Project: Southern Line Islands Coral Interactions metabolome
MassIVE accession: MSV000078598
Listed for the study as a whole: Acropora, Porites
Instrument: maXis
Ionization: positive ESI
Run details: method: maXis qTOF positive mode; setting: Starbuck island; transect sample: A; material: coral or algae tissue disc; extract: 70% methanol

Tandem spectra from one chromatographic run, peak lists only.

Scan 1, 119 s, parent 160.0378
mz = { 60.085, 88.942, 97.089, 97.956, 98.964, 102.093, 103.038, 109.001, 116.983, 117.066, 119.990, 121.067, 140.951, 142.063, 142.094, 144.079, 155.054, 158.123 };
rel_int = { 346, 393, 315, 480, 456, 409, 370, 464, 346, 999, 275, 283, 338, 362, 275, 700, 260, 433 };

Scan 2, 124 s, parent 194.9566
mz = { 110.005, 113.937, 116.937, 117.930, 119.089, 123.011, 127.093, 131.929, 134.943, 138.952, 144.977, 151.092, 154.933, 156.959, 167.071, 174.971, 176.985, 179.963 };
rel_int = { 744, 999, 542, 468, 670, 191, 510, 255, 553, 839, 361, 436, 542, 744, 425, 808, 701, 404 };

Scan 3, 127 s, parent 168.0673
mz = { 109.009, 110.009, 111.041, 116.935, 133.982, 134.940, 134.973, 141.068, 163.977 };
rel_int = { 455, 422, 455, 422, 455, 999, 500, 411, 166 };

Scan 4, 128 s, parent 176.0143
mz = { 92.987, 106.966, 106.990, 116.981, 117.006, 120.953, 126.965, 132.897, 133.980, 138.954, 138.959, 140.962, 142.985, 155.977, 156.961, 157.105, 158.969, 174.111 };
rel_int = { 199, 212, 253, 203, 199, 194, 190, 194, 203, 194, 316, 221, 407, 199, 999, 208, 407, 217 };

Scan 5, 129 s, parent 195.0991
mz = { 120.955, 129.963, 133.071, 138.947, 140.907, 147.956, 156.958, 156.975, 158.970, 160.910, 174.971, 179.053, 179.821 };
rel_int = { 403, 431, 431, 999, 412, 339, 458, 394, 449, 367, 339, 376, 55 };

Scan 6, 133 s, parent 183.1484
mz = { 98.963, 100.931, 104.958, 110.032, 116.973, 120.951, 123.079, 126.893, 126.966, 130.947, 133.959, 133.976, 138.966, 139.964, 142.984, 154.986, 158.954, 174.986 };
rel_int = { 377, 316, 948, 540, 999, 408, 326, 540, 601, 357, 438, 449, 785, 153, 550, 418, 500, 357 };

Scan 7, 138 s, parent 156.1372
mz = { 88.954, 105.070, 106.960, 115.962, 116.927, 116.965, 120.938, 134.149, 134.938, 152.947 };
rel_int = { 999, 535, 404, 583, 440, 571, 452, 166, 476, 440 };

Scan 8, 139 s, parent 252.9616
mz = { 118.066, 134.940, 137.099, 140.965, 156.948, 156.968, 162.043, 170.102, 198.916, 198.921, 198.933, 201.921, 208.930, 210.986, 216.940, 217.938, 218.942, 234.951 };
rel_int = { 430, 387, 548, 473, 537, 559, 537, 644, 376, 806, 483, 473, 473, 483, 892, 763, 419, 999 };

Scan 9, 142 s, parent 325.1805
mz = { 98.005, 109.065, 120.092, 131.068, 145.099, 158.924, 170.879, 174.110, 187.119, 227.088, 238.891, 248.918, 259.152, 260.956, 291.973, 294.923, 296.905, 315.212 };
rel_int = { 379, 284, 405, 370, 336, 439, 370, 336, 474, 999, 284, 301, 379, 293, 319, 344, 525, 284 };

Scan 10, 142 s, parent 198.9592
mz = { 116.929, 120.958, 123.935, 125.008, 131.979, 134.945, 138.952, 140.958, 143.073, 156.962, 157.088, 158.969, 166.955, 170.962, 174.976, 175.969, 176.977, 182.901 };
rel_int = { 289, 309, 302, 184, 283, 243, 697, 177, 197, 999, 263, 191, 335, 250, 322, 335, 335, 250 };

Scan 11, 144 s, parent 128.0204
mz = { 116.932 };
rel_int = { 999 };

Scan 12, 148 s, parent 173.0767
mz = { 50.017, 92.905, 116.928, 118.926, 120.942, 132.902, 134.946, 136.938, 138.952, 138.971, 152.944, 156.960, 166.955 };
rel_int = { 190, 256, 410, 303, 327, 214, 244, 220, 749, 214, 77, 999, 190 };

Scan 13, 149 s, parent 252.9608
mz = { 99.025, 116.929, 158.105, 164.973, 167.908, 170.156, 176.913, 196.943, 198.929, 201.051, 208.918, 211.061, 216.942, 226.932, 234.937, 235.940, 236.944, 240.169 };
rel_int = { 215, 215, 255, 300, 242, 196, 222, 242, 999, 229, 222, 196, 777, 248, 496, 261, 751, 287 };

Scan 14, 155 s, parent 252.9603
mz = { 97.950, 98.058, 109.115, 113.945, 131.072, 155.920, 180.914, 183.917, 198.929, 199.954, 200.927, 205.903, 211.047, 214.942, 216.942, 234.941, 235.943, 252.963 };
rel_int = { 376, 359, 470, 341, 367, 341, 316, 487, 709, 521, 376, 444, 341, 410, 692, 606, 692, 999 };

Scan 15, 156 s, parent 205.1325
mz = { 88.957, 102.967, 105.066, 110.978, 116.933, 120.952, 122.944, 128.960, 138.923, 138.965, 145.956, 148.949, 156.974, 164.962, 176.977, 184.961, 200.933 };
rel_int = { 473, 398, 494, 398, 301, 999, 301, 398, 365, 440, 365, 494, 419, 269, 526, 451, 54 };

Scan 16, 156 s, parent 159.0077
mz = { 88.953, 96.082, 101.956, 106.962, 107.960, 118.068, 120.841, 120.942, 121.060, 124.997, 133.976, 134.939, 152.959 };
rel_int = { 455, 999, 445, 495, 445, 445, 307, 742, 386, 267, 455, 406, 336 };

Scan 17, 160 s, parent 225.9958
mz = { 97.970, 98.882, 113.946, 113.971, 114.946, 116.972, 138.933, 138.963, 140.977, 157.977, 158.927, 158.969, 164.906, 166.952, 166.986, 184.970, 200.944, 202.923 };
rel_int = { 269, 243, 330, 356, 330, 287, 356, 999, 235, 295, 269, 278, 295, 313, 356, 426, 321, 261 };

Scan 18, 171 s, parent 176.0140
mz = { 97.958, 102.054, 106.994, 115.968, 116.934, 116.978, 120.951, 123.115, 132.006, 133.976, 136.932, 138.952, 139.952, 140.955, 153.953, 156.960, 158.117, 159.972 };
rel_int = { 312, 161, 467, 290, 312, 392, 172, 231, 258, 226, 209, 580, 430, 252, 226, 999, 172, 252 };

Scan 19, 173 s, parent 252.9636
mz = { 93.068, 119.063, 119.963, 133.978, 164.965, 166.942, 167.906, 171.973, 175.007, 180.909, 184.979, 198.929, 200.946, 208.924, 216.929, 234.946, 235.937, 236.901 };
rel_int = { 177, 187, 191, 215, 182, 210, 275, 173, 201, 182, 168, 999, 196, 373, 182, 205, 201, 182 };

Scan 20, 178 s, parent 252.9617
mz = { 97.995, 117.947, 120.953, 153.082, 155.918, 165.901, 174.981, 179.115, 184.907, 185.899, 198.933, 199.926, 204.947, 206.941, 216.944, 218.941, 234.948, 239.919 };
rel_int = { 290, 446, 312, 283, 276, 290, 312, 340, 326, 312, 999, 305, 326, 298, 609, 298, 503, 369 };

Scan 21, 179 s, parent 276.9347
mz = { 96.991, 98.987, 102.056, 117.955, 129.068, 134.941, 136.115, 158.097, 162.079, 162.934, 173.930, 181.949, 191.939, 194.904, 198.931, 201.045, 216.946, 256.888 };
rel_int = { 349, 262, 285, 246, 325, 999, 357, 357, 333, 333, 349, 325, 357, 341, 293, 357, 317, 333 };

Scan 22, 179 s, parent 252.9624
mz = { 131.974, 134.944, 165.021, 165.902, 167.910, 183.909, 186.863, 198.929, 199.932, 200.922, 200.946, 202.892, 208.927, 216.939, 217.926, 234.951, 235.954, 245.916 };
rel_int = { 317, 341, 357, 293, 285, 309, 309, 888, 491, 309, 396, 484, 341, 706, 341, 999, 753, 523 };

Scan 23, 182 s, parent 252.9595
mz = { 118.946, 137.951, 146.956, 152.952, 153.978, 164.924, 176.900, 184.972, 198.917, 198.925, 199.935, 200.928, 207.896, 212.919, 216.940, 232.932, 234.947, 236.954 };
rel_int = { 235, 248, 248, 248, 242, 235, 293, 248, 426, 560, 293, 255, 274, 325, 999, 255, 802, 242 };

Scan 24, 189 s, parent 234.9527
mz = { 122.973, 128.844, 134.943, 138.970, 162.051, 165.897, 173.926, 178.932, 184.966, 198.930, 209.929, 212.922, 214.951, 215.947, 216.952, 230.919, 231.958, 234.951 };
rel_int = { 494, 515, 422, 371, 628, 474, 381, 371, 443, 999, 453, 649, 505, 443, 577, 422, 412, 803 };

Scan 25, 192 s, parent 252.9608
mz = { 108.943, 114.946, 138.975, 147.079, 152.954, 164.934, 191.016, 198.928, 199.925, 201.932, 207.935, 216.941, 217.949, 218.926, 224.924, 234.950, 235.961, 252.963 };
rel_int = { 586, 394, 288, 307, 336, 432, 423, 336, 307, 336, 317, 615, 346, 307, 577, 999, 423, 259 };

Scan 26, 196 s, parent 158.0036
mz = { 88.954, 97.956, 97.993, 98.956, 106.996, 111.008, 111.957, 115.969, 116.974, 117.956, 118.996, 119.054, 124.975, 125.001, 133.981, 136.964, 140.967, 142.986 };
rel_int = { 317, 471, 346, 442, 423, 403, 269, 903, 471, 346, 672, 442, 384, 480, 999, 538, 259, 864 };

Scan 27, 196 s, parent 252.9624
mz = { 125.987, 132.082, 148.985, 162.069, 172.936, 177.953, 178.913, 182.918, 185.929, 198.930, 199.024, 199.930, 200.921, 213.923, 216.942, 234.949, 235.946, 236.954 };
rel_int = { 386, 361, 344, 311, 185, 512, 336, 428, 294, 722, 462, 353, 311, 311, 999, 898, 269, 319 };

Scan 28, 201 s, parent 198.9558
mz = { 96.934, 105.070, 106.989, 116.929, 116.976, 119.955, 120.952, 125.003, 138.951, 140.956, 154.024, 156.962, 157.957, 158.976, 174.970, 175.003, 176.977, 187.029 };
rel_int = { 373, 389, 404, 484, 285, 436, 658, 309, 919, 349, 301, 999, 309, 507, 285, 389, 333, 309 };

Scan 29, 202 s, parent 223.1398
mz = { 101.948, 114.056, 114.989, 115.964, 120.954, 125.982, 126.969, 134.938, 138.965, 144.082, 148.944, 156.977, 158.989, 166.957, 167.864, 179.072, 191.002, 199.935 };
rel_int = { 440, 440, 360, 330, 999, 410, 360, 420, 360, 410, 330, 539, 350, 400, 460, 360, 360, 480 };

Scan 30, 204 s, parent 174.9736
mz = { 83.037, 96.942, 105.070, 116.936, 117.932, 118.925, 120.953, 121.949, 122.948, 128.066, 138.950, 139.151, 139.953, 140.960, 156.961, 158.992, 166.955, 174.970 };
rel_int = { 182, 233, 182, 210, 246, 160, 579, 128, 233, 187, 999, 164, 192, 260, 401, 169, 182, 233 };

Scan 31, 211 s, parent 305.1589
mz = { 135.116, 145.010, 153.062, 159.090, 159.997, 162.941, 208.970, 214.056, 219.985, 230.931, 230.995, 238.902, 240.881, 240.903, 245.884, 255.893, 267.054, 305.158 };
rel_int = { 237, 215, 244, 252, 414, 355, 274, 488, 252, 340, 392, 348, 237, 289, 289, 274, 289, 999 };

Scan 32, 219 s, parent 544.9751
mz = { 126.056, 158.062, 168.066, 169.127, 171.090, 197.130, 198.076, 255.143, 299.111, 304.151, 362.200, 364.282, 371.179, 375.452, 385.048, 395.478, 478.099, 504.824 };
rel_int = { 422, 458, 513, 559, 412, 403, 412, 422, 358, 376, 339, 367, 367, 394, 999, 486, 412, 412 };

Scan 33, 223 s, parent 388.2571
mz = { 113.070, 116.074, 130.085, 136.073, 149.022, 152.949, 155.083, 167.117, 178.120, 178.141, 205.064, 205.132, 207.007, 215.091, 251.913, 260.242, 289.126, 312.954 };
rel_int = { 235, 218, 251, 262, 224, 202, 251, 268, 289, 328, 224, 999, 202, 235, 295, 295, 257, 240 };

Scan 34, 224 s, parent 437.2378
mz = { 130.063, 136.076, 152.067, 166.084, 207.081, 207.970, 249.135, 252.106, 255.792, 264.045, 270.078, 312.155, 314.054, 320.877, 327.129, 345.180, 361.287, 437.237 };
rel_int = { 127, 123, 186, 130, 127, 140, 160, 176, 180, 120, 120, 130, 133, 117, 120, 203, 120, 999 };

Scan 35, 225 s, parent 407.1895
mz = { 109.024, 140.110, 189.087, 225.107, 227.103, 231.080, 241.027, 243.878, 260.120, 279.056, 280.214, 297.162, 332.896, 341.242, 357.845, 364.354, 374.361, 407.190 };
rel_int = { 425, 366, 366, 435, 396, 475, 455, 465, 455, 415, 574, 396, 415, 495, 504, 406, 396, 999 };

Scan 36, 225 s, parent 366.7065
mz = { 126.103, 156.983, 168.137, 229.123, 229.189, 244.167, 246.043, 250.865, 268.922, 285.355, 299.024, 308.093, 310.901, 317.215, 333.215, 349.215, 364.196, 365.189 };
rel_int = { 529, 450, 401, 500, 441, 999, 500, 558, 421, 401, 401, 450, 401, 500, 460, 441, 607, 656 };

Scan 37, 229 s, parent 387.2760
mz = { 99.078, 110.072, 145.097, 178.119, 196.139, 205.130, 205.161, 206.946, 247.892, 250.119, 273.191, 283.026, 288.173, 295.086, 308.058, 308.913, 348.089, 362.969 };
rel_int = { 174, 234, 131, 166, 166, 999, 170, 206, 166, 131, 147, 127, 155, 135, 127, 190, 135, 155 };

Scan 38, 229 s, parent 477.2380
mz = { 76.927, 127.081, 154.081, 155.085, 194.109, 195.112, 213.122, 265.038, 293.103, 358.715, 364.248, 371.221, 377.104, 397.935, 398.794, 427.913, 475.387, 475.704 };
rel_int = { 899, 916, 849, 999, 733, 733, 799, 733, 699, 849, 782, 716, 866, 966, 699, 716, 699, 699 };

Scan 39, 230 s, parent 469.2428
mz = { 127.087, 204.207, 213.130, 229.160, 256.085, 310.178, 311.172, 312.191, 324.218, 336.147, 343.153, 350.891, 351.200, 378.358, 391.045, 403.086, 409.683, 431.235 };
rel_int = { 285, 285, 316, 285, 274, 999, 393, 259, 259, 248, 290, 290, 621, 264, 259, 331, 254, 285 };

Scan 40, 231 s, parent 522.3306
mz = { 133.060, 159.092, 191.011, 195.112, 197.121, 284.844, 293.080, 309.191, 314.820, 326.207, 327.673, 348.855, 360.138, 377.147, 423.257, 435.818, 446.828, 462.993 };
rel_int = { 288, 349, 329, 302, 282, 288, 275, 282, 309, 999, 309, 295, 342, 275, 429, 282, 275, 349 };

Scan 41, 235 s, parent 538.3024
mz = { 120.083, 129.118, 233.162, 235.164, 261.158, 279.202, 287.865, 288.132, 316.117, 333.186, 352.178, 421.882, 424.396, 424.478, 471.732, 491.258, 500.264, 531.747 };
rel_int = { 474, 649, 773, 443, 999, 618, 453, 453, 546, 494, 484, 515, 525, 463, 463, 494, 556, 484 };

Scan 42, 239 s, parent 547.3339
mz = { 117.049, 130.054, 133.084, 196.100, 202.054, 293.127, 374.092, 379.955, 380.852, 390.176, 401.147, 428.392, 430.817, 463.653, 471.304, 472.770, 484.782, 541.156 };
rel_int = { 515, 402, 999, 402, 360, 494, 494, 546, 443, 474, 391, 433, 391, 546, 536, 443, 371, 371 };

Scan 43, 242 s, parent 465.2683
mz = { 127.061, 181.107, 200.149, 217.043, 241.061, 242.160, 261.857, 281.185, 306.994, 318.198, 320.250, 334.187, 391.183, 412.284, 412.670, 448.209, 463.240, 465.268 };
rel_int = { 151, 166, 192, 158, 147, 147, 143, 181, 222, 147, 147, 155, 204, 268, 196, 147, 177, 999 };

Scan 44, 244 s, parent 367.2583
mz = { 82.950, 130.063, 156.139, 185.116, 186.111, 205.131, 206.149, 213.059, 241.003, 247.019, 251.100, 252.897, 259.091, 263.108, 278.083, 310.930, 345.277, 352.209 };
rel_int = { 344, 311, 386, 999, 369, 974, 302, 411, 437, 336, 411, 403, 302, 319, 520, 453, 344, 411 };

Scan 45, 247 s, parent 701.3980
mz = { 195.118, 269.150, 276.091, 281.118, 310.182, 387.108, 508.090, 544.764, 559.016, 566.894, 586.418, 605.704, 607.160, 628.717, 629.746, 635.834, 643.920, 701.391 };
rel_int = { 191, 191, 186, 141, 168, 150, 218, 277, 145, 168, 141, 145, 259, 132, 173, 164, 250, 999 };

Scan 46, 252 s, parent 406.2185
mz = { 132.061, 177.113, 205.133, 206.134, 215.015, 223.140, 225.148, 263.140, 285.906, 305.955, 315.081, 331.890, 334.889, 339.288, 359.379, 384.854, 403.713, 406.216 };
rel_int = { 101, 100, 125, 84, 80, 101, 90, 92, 92, 84, 80, 98, 115, 82, 92, 90, 101, 999 };

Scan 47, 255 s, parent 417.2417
mz = { 110.068, 119.084, 122.066, 124.079, 133.084, 177.109, 194.040, 212.011, 237.106, 239.115, 241.129, 276.124, 303.904, 375.853, 377.371, 406.101, 414.677, 415.342 };
rel_int = { 483, 526, 580, 451, 440, 591, 591, 548, 719, 999, 559, 623, 473, 526, 440, 494, 419, 462 };

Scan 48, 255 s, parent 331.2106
mz = { 101.015, 157.085, 160.989, 161.049, 167.066, 177.025, 184.945, 195.972, 200.005, 209.045, 221.088, 225.866, 233.057, 287.225, 292.944, 313.205, 329.188, 331.210 };
rel_int = { 157, 212, 173, 169, 189, 150, 165, 161, 181, 165, 173, 161, 153, 153, 240, 169, 291, 999 };

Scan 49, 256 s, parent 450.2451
mz = { 133.083, 144.075, 234.122, 238.076, 293.066, 299.855, 331.413, 332.958, 337.247, 359.033, 367.332, 395.245, 395.653, 413.281, 445.214, 447.273, 447.733, 450.241 };
rel_int = { 67, 99, 67, 64, 80, 83, 83, 72, 65, 62, 83, 85, 77, 104, 96, 77, 137, 999 };

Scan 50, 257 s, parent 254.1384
mz = { 98.977, 115.008, 136.971, 137.977, 152.089, 156.029, 171.106, 180.920, 184.969, 195.115, 198.933, 208.942, 216.942, 217.222, 217.938, 234.954, 235.952, 254.136 };
rel_int = { 359, 310, 317, 359, 281, 345, 331, 317, 281, 295, 999, 324, 563, 274, 380, 661, 408, 295 };

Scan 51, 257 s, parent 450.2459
mz = { 101.063, 102.069, 133.085, 137.106, 168.065, 177.106, 260.201, 324.030, 337.049, 359.025, 370.904, 409.465, 409.989, 413.034, 447.741, 448.234, 448.285, 450.248 };
rel_int = { 316, 244, 156, 188, 204, 180, 192, 256, 160, 160, 156, 192, 164, 176, 160, 152, 160, 999 };

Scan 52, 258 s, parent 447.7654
mz = { 115.070, 149.024, 155.079, 164.919, 177.112, 213.143, 247.141, 264.156, 323.270, 343.113, 357.383, 358.343, 376.008, 377.681, 388.676, 401.881, 416.654, 431.388 };
rel_int = { 785, 856, 839, 856, 874, 874, 963, 910, 874, 856, 910, 820, 820, 820, 892, 874, 999, 803 };

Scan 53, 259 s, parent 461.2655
mz = { 144.077, 177.106, 188.103, 255.072, 283.167, 288.866, 317.814, 351.312, 352.145, 365.076, 365.171, 393.311, 396.143, 399.028, 401.836, 409.662, 411.836, 452.783 };
rel_int = { 772, 681, 999, 711, 636, 651, 651, 893, 666, 696, 802, 772, 893, 666, 757, 863, 757, 772 };

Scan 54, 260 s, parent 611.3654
mz = { 107.975, 133.051, 167.029, 191.104, 277.107, 300.196, 326.168, 336.165, 364.183, 380.024, 419.918, 438.077, 456.965, 522.178, 540.789, 544.884, 558.460, 564.549 };
rel_int = { 781, 708, 745, 763, 708, 654, 872, 745, 672, 853, 999, 799, 654, 745, 853, 672, 654, 654 };

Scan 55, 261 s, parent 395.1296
mz = { 106.070, 109.032, 116.013, 120.081, 121.082, 138.039, 138.089, 140.070, 166.034, 171.123, 174.002, 184.041, 192.145, 202.053, 217.139, 227.895, 326.858, 336.891 };
rel_int = { 445, 645, 481, 999, 618, 445, 436, 472, 618, 454, 436, 872, 536, 872, 481, 518, 500, 627 };

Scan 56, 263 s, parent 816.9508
mz = { 129.154, 135.051, 197.127, 229.096, 391.222, 414.272, 438.190, 439.315, 536.347, 537.338, 538.358, 610.765, 615.768, 702.174, 706.034, 713.182, 733.319, 739.335 };
rel_int = { 372, 401, 299, 299, 277, 270, 270, 270, 999, 357, 277, 270, 277, 270, 255, 321, 299, 321 };

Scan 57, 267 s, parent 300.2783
mz = { 140.143, 163.144, 169.023, 171.127, 171.903, 174.070, 204.967, 208.171, 227.124, 234.917, 235.169, 236.928, 251.070, 259.908, 261.930, 263.733, 264.238, 274.057 };
rel_int = { 999, 186, 182, 190, 198, 190, 182, 202, 218, 218, 270, 242, 234, 190, 210, 452, 214, 190 };

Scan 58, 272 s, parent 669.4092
mz = { 110.109, 159.067, 261.165, 278.199, 326.165, 401.015, 434.867, 437.187, 498.738, 521.311, 551.003, 558.720, 578.818, 589.289, 621.417, 666.371, 667.374, 669.408 };
rel_int = { 418, 367, 347, 367, 459, 377, 469, 387, 449, 428, 479, 408, 357, 479, 377, 357, 367, 999 };

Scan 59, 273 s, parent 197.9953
mz = { 98.971, 105.066, 106.962, 106.989, 118.927, 120.079, 122.945, 128.017, 137.039, 138.962, 139.059, 139.950, 140.956, 141.959, 150.960, 156.964, 174.972, 176.977 };
rel_int = { 434, 443, 452, 443, 330, 321, 487, 374, 339, 999, 374, 330, 756, 313, 391, 321, 582, 860 };

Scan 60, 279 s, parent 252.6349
mz = { 101.855, 107.079, 121.991, 161.097, 165.057, 175.023, 186.143, 188.024, 192.104, 194.948, 199.935, 201.068, 207.987, 213.925, 216.947, 224.090, 234.950, 236.932 };
rel_int = { 339, 321, 467, 431, 330, 339, 385, 367, 440, 495, 358, 486, 422, 358, 431, 348, 999, 412 };

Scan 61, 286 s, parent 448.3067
mz = { 100.075, 111.112, 123.119, 216.152, 225.101, 227.139, 227.175, 242.925, 251.155, 266.002, 300.893, 318.222, 337.257, 358.911, 378.908, 380.828, 418.239, 448.309 };
rel_int = { 736, 631, 982, 701, 789, 631, 806, 929, 701, 684, 649, 982, 806, 999, 754, 684, 684, 824 };

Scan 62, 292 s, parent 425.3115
mz = { 147.041, 166.097, 183.006, 230.110, 230.847, 233.148, 254.146, 263.948, 265.107, 287.866, 318.880, 319.008, 345.328, 368.867, 404.298, 407.977, 408.984, 413.798 };
rel_int = { 605, 620, 651, 772, 575, 620, 575, 802, 696, 666, 666, 636, 999, 605, 666, 999, 590, 666 };

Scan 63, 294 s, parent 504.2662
mz = { 184.076, 205.135, 250.191, 277.137, 280.117, 281.117, 295.127, 304.199, 316.230, 342.206, 360.115, 393.209, 418.076, 448.103, 466.189, 492.785, 502.456, 504.263 };
rel_int = { 296, 270, 296, 250, 263, 329, 329, 256, 243, 243, 381, 302, 256, 427, 270, 322, 270, 999 };

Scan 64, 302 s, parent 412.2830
mz = { 91.055, 117.071, 119.086, 137.055, 139.111, 191.148, 212.173, 216.093, 227.145, 242.205, 262.254, 274.888, 295.230, 314.191, 318.833, 322.989, 352.888, 397.368 };
rel_int = { 331, 357, 999, 318, 364, 298, 298, 344, 344, 324, 351, 284, 318, 304, 344, 331, 291, 318 };

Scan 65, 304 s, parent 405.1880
mz = { 127.043, 157.123, 159.072, 160.038, 206.060, 217.078, 255.127, 262.256, 314.968, 320.374, 328.137, 344.260, 350.038, 351.055, 356.656, 369.276, 402.279, 402.727 };
rel_int = { 597, 515, 494, 494, 525, 505, 505, 546, 525, 566, 535, 515, 999, 649, 566, 515, 505, 546 };

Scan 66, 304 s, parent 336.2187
mz = { 147.043, 150.088, 151.096, 153.970, 164.111, 171.074, 186.154, 200.078, 208.993, 210.091, 234.185, 276.015, 276.192, 278.192, 294.926, 299.906, 305.189, 336.218 };
rel_int = { 194, 159, 162, 165, 178, 156, 169, 159, 169, 175, 283, 162, 366, 156, 175, 150, 232, 999 };

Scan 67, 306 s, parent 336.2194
mz = { 109.026, 119.089, 128.075, 135.051, 140.145, 168.024, 212.072, 232.137, 234.187, 235.189, 242.075, 252.982, 263.101, 276.193, 276.226, 277.192, 324.043, 336.219 };
rel_int = { 151, 151, 158, 155, 138, 151, 164, 148, 250, 141, 187, 207, 177, 483, 220, 141, 151, 999 };

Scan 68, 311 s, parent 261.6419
mz = { 97.989, 113.989, 139.080, 179.106, 199.079, 199.164, 207.118, 211.104, 214.146, 216.096, 217.115, 223.104, 229.156, 235.133, 247.176, 250.751 };
rel_int = { 704, 999, 679, 730, 602, 692, 666, 679, 602, 692, 666, 692, 628, 615, 730, 679 };

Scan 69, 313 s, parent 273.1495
mz = { 147.118, 159.120, 165.093, 169.049, 201.097, 206.100, 213.135, 216.123, 222.140, 223.113, 225.103, 231.140, 235.126, 240.165, 244.129, 253.137, 256.919 };
rel_int = { 409, 433, 425, 425, 480, 417, 496, 448, 433, 433, 456, 511, 999, 440, 983, 739, 448 };

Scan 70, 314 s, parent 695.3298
mz = { 117.066, 133.046, 133.980, 357.886, 367.175, 368.060, 437.193, 437.281, 438.206, 464.183, 533.855, 535.171, 539.730, 617.230, 647.733, 648.026, 693.214, 695.321 };
rel_int = { 74, 103, 78, 117, 74, 80, 144, 87, 115, 97, 97, 78, 87, 109, 84, 84, 89, 999 };

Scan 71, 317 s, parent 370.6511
mz = { 108.026, 120.085, 140.110, 161.021, 188.103, 196.948, 197.933, 214.079, 214.956, 262.255, 284.944, 298.144, 306.888, 315.165, 336.259, 354.872, 368.191, 368.271 };
rel_int = { 964, 736, 824, 701, 999, 736, 841, 806, 789, 789, 876, 754, 736, 771, 894, 736, 841, 911 };

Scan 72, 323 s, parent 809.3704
mz = { 216.919, 262.251, 263.256, 280.254, 323.155, 350.039, 351.047, 368.054, 512.078, 530.104, 596.009, 611.301, 641.245, 663.301, 685.370, 743.334, 791.343, 809.366 };
rel_int = { 284, 737, 532, 284, 299, 387, 292, 999, 460, 321, 335, 299, 284, 277, 445, 299, 299, 598 };

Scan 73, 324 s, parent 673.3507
mz = { 121.105, 127.039, 127.915, 131.081, 147.116, 161.129, 163.072, 163.153, 213.161, 215.183, 216.185, 257.192, 265.152, 351.258, 437.200, 438.186, 463.549, 671.301 };
rel_int = { 451, 999, 592, 716, 645, 504, 477, 442, 513, 831, 460, 477, 451, 831, 919, 637, 477, 575 };

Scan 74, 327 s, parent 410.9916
mz = { 117.068, 145.020, 156.037, 180.032, 199.159, 226.105, 234.063, 251.159, 262.256, 264.275, 286.149, 322.992, 351.929, 353.921, 355.913, 356.922, 408.992, 410.988 };
rel_int = { 111, 125, 136, 108, 118, 108, 136, 118, 258, 171, 118, 328, 113, 381, 263, 115, 429, 999 };
